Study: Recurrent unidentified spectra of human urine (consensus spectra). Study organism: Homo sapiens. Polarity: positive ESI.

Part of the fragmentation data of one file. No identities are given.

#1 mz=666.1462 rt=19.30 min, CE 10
83.944 | 9
109.993 | 5
132.979 | 9
147.958 | 8
150.059 | 16
152.083 | 8
205.093 | 9
250.760 | 9
361.887 | 10
366.011 | 10
381.717 | 9
428.293 | 8
435.204 | 12
513.597 | 9
522.770 | 9
528.371 | 9
621.325 | 9
658.140 | 11
666.146 | 100

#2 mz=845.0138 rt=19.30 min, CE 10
178.227 | 5
211.144 | 5
286.176 | 100
287.180 | 12
385.245 | 5
416.080 | 2
519.577 | 2
703.690 | 2
845.015 | 2

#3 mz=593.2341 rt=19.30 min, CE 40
84.081 | 3
86.002 | 3
124.076 | 8
134.922 | 3
156.932 | 2
166.086 | 5
178.228 | 7
180.102 | 100
218.081 | 5
250.109 | 3
274.107 | 5
286.728 | 3
292.118 | 82
303.171 | 7
388.216 | 3
389.724 | 3
468.150 | 3

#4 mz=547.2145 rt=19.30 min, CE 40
61.040 | 6
127.076 | 2
153.055 | 9
178.227 | 4
185.081 | 3
197.081 | 100
261.113 | 6
293.139 | 6
308.092 | 2
356.055 | 11
371.184 | 3
374.066 | 10
389.090 | 5

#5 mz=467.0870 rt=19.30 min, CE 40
121.065 | 3
135.081 | 4
137.875 | 2
171.033 | 3
178.983 | 5
219.138 | 4
220.142 | 3
247.065 | 24
263.037 | 8
263.059 | 6
265.051 | 3
265.075 | 100
273.044 | 20
281.070 | 3
283.086 | 16
288.092 | 4
291.055 | 57
291.089 | 13
291.122 | 9
291.157 | 6
309.065 | 20
309.100 | 4
309.138 | 4
314.070 | 3
333.099 | 2
349.255 | 2
391.995 | 2
439.849 | 2

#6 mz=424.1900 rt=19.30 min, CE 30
83.084 | 3
126.090 | 9
132.010 | 19
150.090 | 5
153.126 | 3
165.053 | 3
168.100 | 33
178.085 | 2
180.100 | 18
194.104 | 5
195.137 | 3
210.057 | 12
212.073 | 24
221.127 | 3
223.095 | 3
247.093 | 2
247.107 | 9
249.110 | 7
275.174 | 4
281.095 | 7
293.185 | 6
299.105 | 100
300.108 | 8
303.170 | 5
321.180 | 7
383.010 | 5
401.021 | 3
424.190 | 14

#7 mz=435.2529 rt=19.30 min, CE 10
435.127 | 4
435.253 | 100

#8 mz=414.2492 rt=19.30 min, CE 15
217.122 | 1
238.079 | 1
319.155 | 1
334.202 | 1
414.249 | 100

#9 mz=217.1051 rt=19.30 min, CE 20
217.105 | 100

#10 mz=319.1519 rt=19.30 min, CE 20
203.070 | 1
249.057 | 1
273.058 | 1
273.222 | 1
301.142 | 1
301.180 | 1
301.216 | 1
319.152 | 100

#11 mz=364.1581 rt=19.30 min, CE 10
159.117 | 1
160.120 | 1
168.102 | 2
316.155 | 2
364.158 | 100

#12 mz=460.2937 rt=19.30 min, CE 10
89.060 | 4
133.086 | 5
443.267 | 70
443.768 | 26
451.780 | 100
452.282 | 42
460.294 | 20

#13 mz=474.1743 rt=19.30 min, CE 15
114.066 | 1
263.128 | 1
298.142 | 21
298.171 | 1
298.202 | 3
315.148 | 1
316.151 | 1
474.174 | 100

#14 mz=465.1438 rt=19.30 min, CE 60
56.965 | 20
98.975 | 7
116.986 | 7
128.986 | 6
153.022 | 7
171.033 | 57
183.033 | 15
189.044 | 100
201.043 | 22
207.054 | 21
212.060 | 4
219.018 | 5
219.054 | 3
227.059 | 5
277.112 | 6
303.090 | 17
319.086 | 6
320.093 | 6
321.101 | 29
339.112 | 4
345.102 | 3

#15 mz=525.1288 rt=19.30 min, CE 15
349.096 | 22
367.107 | 100
385.118 | 16
390.123 | 5
409.117 | 5
465.108 | 5
525.129 | 65

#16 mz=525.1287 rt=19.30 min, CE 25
349.096 | 23
352.083 | 4
367.107 | 100
368.110 | 3
385.117 | 26
390.122 | 15
525.129 | 8

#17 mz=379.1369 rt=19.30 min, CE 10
203.070 | 1
361.203 | 1
362.223 | 1
379.137 | 100

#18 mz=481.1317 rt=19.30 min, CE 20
305.099 | 100
305.172 | 3
306.103 | 10
481.132 | 18

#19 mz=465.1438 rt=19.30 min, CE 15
289.141 | 2
465.143 | 100

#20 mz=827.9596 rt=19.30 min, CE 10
229.151 | 4
286.173 | 9
287.176 | 1
399.257 | 2
513.301 | 2
827.959 | 100

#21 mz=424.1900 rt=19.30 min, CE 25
126.090 | 3
132.010 | 10
150.090 | 2
168.100 | 29
180.100 | 11
210.057 | 3
212.073 | 12
223.095 | 2
247.093 | 2
247.107 | 11
249.109 | 4
275.174 | 5
281.095 | 4
293.185 | 15
299.105 | 100
300.108 | 8
303.170 | 5
321.180 | 13
372.191 | 2
383.010 | 3
401.021 | 3
424.190 | 52

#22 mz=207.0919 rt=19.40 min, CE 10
165.991 | 1
183.992 | 1
207.092 | 100

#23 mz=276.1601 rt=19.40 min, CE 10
67.949 | 1
147.976 | 2
162.137 | 3
180.147 | 6
214.831 | 2
216.150 | 2
230.130 | 3
232.181 | 2
234.885 | 2
251.899 | 2
252.897 | 5
253.074 | 3
253.111 | 3
258.161 | 16
270.909 | 4
276.158 | 100

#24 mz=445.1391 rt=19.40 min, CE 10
101.971 | 1
114.066 | 1
140.110 | 1
178.229 | 3
182.081 | 1
198.938 | 1
232.244 | 1
269.080 | 1
287.117 | 1
337.740 | 1
342.721 | 1
353.001 | 1
361.386 | 1
385.118 | 2
413.668 | 1
429.088 | 1
439.845 | 2
445.139 | 100

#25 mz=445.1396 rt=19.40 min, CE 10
76.962 | 3
97.923 | 4
161.939 | 5
252.131 | 9
351.117 | 5
385.117 | 8
386.723 | 6
427.237 | 5
429.089 | 7
445.138 | 100

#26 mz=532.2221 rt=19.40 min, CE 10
65.930 | 2
70.885 | 3
76.937 | 2
99.004 | 3
133.086 | 3
178.227 | 10
179.780 | 3
217.159 | 8
222.032 | 2
235.169 | 5
292.360 | 3
303.197 | 3
321.207 | 15
334.802 | 3
338.075 | 4
356.150 | 4
411.202 | 26
452.551 | 3
508.170 | 3
514.299 | 6
523.305 | 7
532.221 | 100

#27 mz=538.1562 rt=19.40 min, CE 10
90.037 | 18
117.022 | 9
191.053 | 67
234.095 | 13
275.295 | 10
344.114 | 51
346.060 | 9
361.199 | 69
362.202 | 100
538.156 | 33

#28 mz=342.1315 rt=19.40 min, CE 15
301.058 | 5
319.068 | 1
319.086 | 1
342.131 | 100

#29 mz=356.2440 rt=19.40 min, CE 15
178.033 | 88
179.036 | 3
296.075 | 12
315.110 | 3
356.244 | 100

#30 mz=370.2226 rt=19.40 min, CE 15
110.883 | 1
136.940 | 1
191.107 | 3
194.117 | 1
205.857 | 1
210.041 | 1
293.138 | 2
294.093 | 1
323.174 | 1
329.068 | 1
329.105 | 2
370.222 | 100

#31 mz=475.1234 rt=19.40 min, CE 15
114.066 | 3
251.139 | 2
299.091 | 100
415.129 | 2
475.123 | 58

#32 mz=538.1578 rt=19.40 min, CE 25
62.020 | 4
63.941 | 4
78.894 | 4
79.027 | 4
83.866 | 3
85.864 | 4
90.037 | 8
91.963 | 4
108.931 | 3
119.036 | 4
177.933 | 4
191.053 | 100
244.138 | 4
273.856 | 4
284.846 | 3
314.285 | 3
321.008 | 5
333.910 | 4
343.188 | 4
344.191 | 10
352.768 | 4
361.199 | 29
362.202 | 85
490.978 | 3
520.906 | 4

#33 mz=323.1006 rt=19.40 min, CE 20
59.049 | 4
131.070 | 4
178.225 | 3
233.070 | 8
251.081 | 2
259.062 | 2
259.086 | 3
277.096 | 100
279.091 | 5
297.102 | 3
305.140 | 2

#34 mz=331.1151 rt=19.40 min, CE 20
60.079 | 1
85.027 | 2
127.111 | 1
145.100 | 2
173.095 | 2
173.971 | 1
197.080 | 2
284.116 | 1
291.032 | 1
291.089 | 1
309.042 | 1
309.065 | 1
313.180 | 1
315.163 | 1
331.115 | 100

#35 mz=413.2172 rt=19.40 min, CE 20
109.101 | 3
113.956 | 2
135.081 | 3
135.117 | 6
141.850 | 3
149.096 | 3
161.133 | 2
163.112 | 4
177.163 | 3
183.865 | 2
197.096 | 3
201.164 | 6
215.107 | 9
219.174 | 100
221.193 | 2
225.981 | 2
237.076 | 21
237.110 | 19
237.147 | 27
237.184 | 4
243.102 | 5
261.112 | 25
271.708 | 3
309.145 | 2
363.036 | 2
369.066 | 2
413.215 | 40

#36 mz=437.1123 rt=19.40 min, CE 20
122.027 | 4
164.070 | 3
183.138 | 4
205.245 | 3
243.138 | 4
261.078 | 16
261.111 | 15
261.147 | 16
261.162 | 4
264.796 | 3
279.090 | 72
297.101 | 23
303.091 | 16
307.085 | 21
321.101 | 43
333.101 | 13
335.081 | 3
339.113 | 3
347.081 | 6
349.096 | 9
355.113 | 5
359.080 | 7
377.091 | 100
391.106 | 9
397.348 | 3
417.904 | 3
419.102 | 6
437.114 | 28

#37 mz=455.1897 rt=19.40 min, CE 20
50.987 | 2
126.984 | 3
195.064 | 3
240.902 | 3
245.048 | 3
261.043 | 3
261.147 | 5
263.057 | 4
263.091 | 4
279.122 | 4
279.157 | 100
303.052 | 7
321.063 | 5
322.072 | 3
341.749 | 3
369.048 | 2
386.320 | 2
418.005 | 3
455.189 | 23

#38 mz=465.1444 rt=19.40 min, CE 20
56.024 | 1
63.067 | 1
82.075 | 1
87.091 | 1
103.962 | 1
130.979 | 2
180.862 | 1
209.187 | 1
213.856 | 2
236.024 | 2
271.205 | 3
289.075 | 2
289.141 | 5
302.755 | 2
375.097 | 2
402.470 | 1
420.783 | 2
465.144 | 100

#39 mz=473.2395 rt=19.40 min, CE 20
81.100 | 2
89.060 | 3
111.076 | 2
114.066 | 3
128.111 | 3
169.061 | 36
180.102 | 7
192.908 | 2
245.230 | 2
253.097 | 2
287.320 | 2
297.167 | 29
300.861 | 2
303.175 | 3
305.186 | 100
311.116 | 3
313.056 | 2
416.001 | 3
426.732 | 2
446.275 | 3
464.157 | 3
473.238 | 9

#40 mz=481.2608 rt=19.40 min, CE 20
79.969 | 1
126.022 | 6
132.089 | 1
160.043 | 2
220.782 | 2
261.848 | 1
286.059 | 2
305.065 | 4
305.104 | 9
305.172 | 8
320.245 | 4
338.257 | 15
356.267 | 7
391.258 | 2
463.271 | 22
481.262 | 100

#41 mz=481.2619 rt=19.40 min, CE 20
60.937 | 1
73.967 | 2
77.038 | 2
100.958 | 2
119.096 | 2
148.938 | 2
255.871 | 2
287.092 | 3
287.169 | 3
305.047 | 8
305.066 | 6
305.102 | 16
305.136 | 3
305.170 | 7
323.057 | 2
356.134 | 4
435.783 | 2
463.199 | 5
481.262 | 100

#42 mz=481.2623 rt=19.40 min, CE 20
74.950 | 1
100.054 | 1
126.022 | 2
140.108 | 1
140.942 | 1
154.923 | 1
180.102 | 2
216.794 | 1
245.768 | 1
249.302 | 1
266.829 | 1
269.262 | 1
305.047 | 3
305.067 | 2
305.102 | 5
305.134 | 1
305.173 | 3
320.246 | 3
337.253 | 2
338.257 | 6
356.267 | 4
371.175 | 1
463.271 | 12
474.797 | 1
476.060 | 1
476.879 | 1
481.262 | 100

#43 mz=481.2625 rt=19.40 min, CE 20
51.000 | 2
113.044 | 2
147.948 | 2
164.075 | 2
172.881 | 2
178.230 | 4
180.102 | 3
191.082 | 2
272.055 | 2
280.797 | 2
287.092 | 3
305.103 | 7
305.136 | 4
305.173 | 6
305.188 | 4
319.726 | 2
322.155 | 3
339.926 | 2
356.135 | 3
367.428 | 2
412.665 | 2
414.056 | 2
435.949 | 2
456.842 | 2
481.263 | 100

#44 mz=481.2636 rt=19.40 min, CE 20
70.914 | 1
71.089 | 1
95.975 | 1
104.935 | 2
123.923 | 1
125.957 | 2
167.093 | 1
239.016 | 1
274.884 | 1
287.092 | 2
305.048 | 3
305.066 | 2
305.103 | 11
305.138 | 3
305.173 | 10
305.203 | 1
338.257 | 2
426.721 | 2
463.197 | 2
463.272 | 5
481.263 | 100

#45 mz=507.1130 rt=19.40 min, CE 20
331.081 | 100
331.172 | 3
507.113 | 7

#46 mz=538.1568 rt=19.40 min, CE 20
90.037 | 13
154.068 | 3
178.227 | 3
191.053 | 100
344.114 | 3
344.192 | 2
361.199 | 13
362.202 | 26
436.834 | 2

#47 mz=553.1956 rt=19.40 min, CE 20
377.165 | 11
395.174 | 100
418.190 | 15

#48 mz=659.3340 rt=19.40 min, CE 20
59.903 | 4
63.050 | 6
92.062 | 5
108.881 | 5
114.066 | 9
130.166 | 5
182.118 | 83
202.989 | 5
274.306 | 3
290.223 | 5
456.741 | 5
478.225 | 10
632.648 | 5
659.334 | 100

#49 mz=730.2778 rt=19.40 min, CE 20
58.981 | 5
94.966 | 6
129.972 | 4
153.857 | 3
186.148 | 5
208.175 | 5
274.116 | 5
427.212 | 5
451.928 | 3
456.505 | 6
461.783 | 6
520.882 | 7
551.052 | 5
554.246 | 100
584.496 | 6
589.245 | 6

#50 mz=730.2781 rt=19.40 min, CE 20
139.873 | 2
204.087 | 7
332.103 | 2
369.992 | 2
466.535 | 3
536.239 | 3
554.247 | 100
580.689 | 2
692.376 | 3
720.330 | 2
730.284 | 3

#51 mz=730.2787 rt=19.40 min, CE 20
50.917 | 3
71.045 | 5
87.909 | 3
97.023 | 3
154.091 | 5
174.100 | 4
194.835 | 3
196.176 | 5
204.087 | 6
217.842 | 5
237.977 | 5
380.194 | 5
383.237 | 6
396.996 | 6
397.821 | 6
485.713 | 6
522.138 | 5
554.247 | 100
566.439 | 6
626.920 | 6
655.989 | 5
671.260 | 6
719.578 | 6
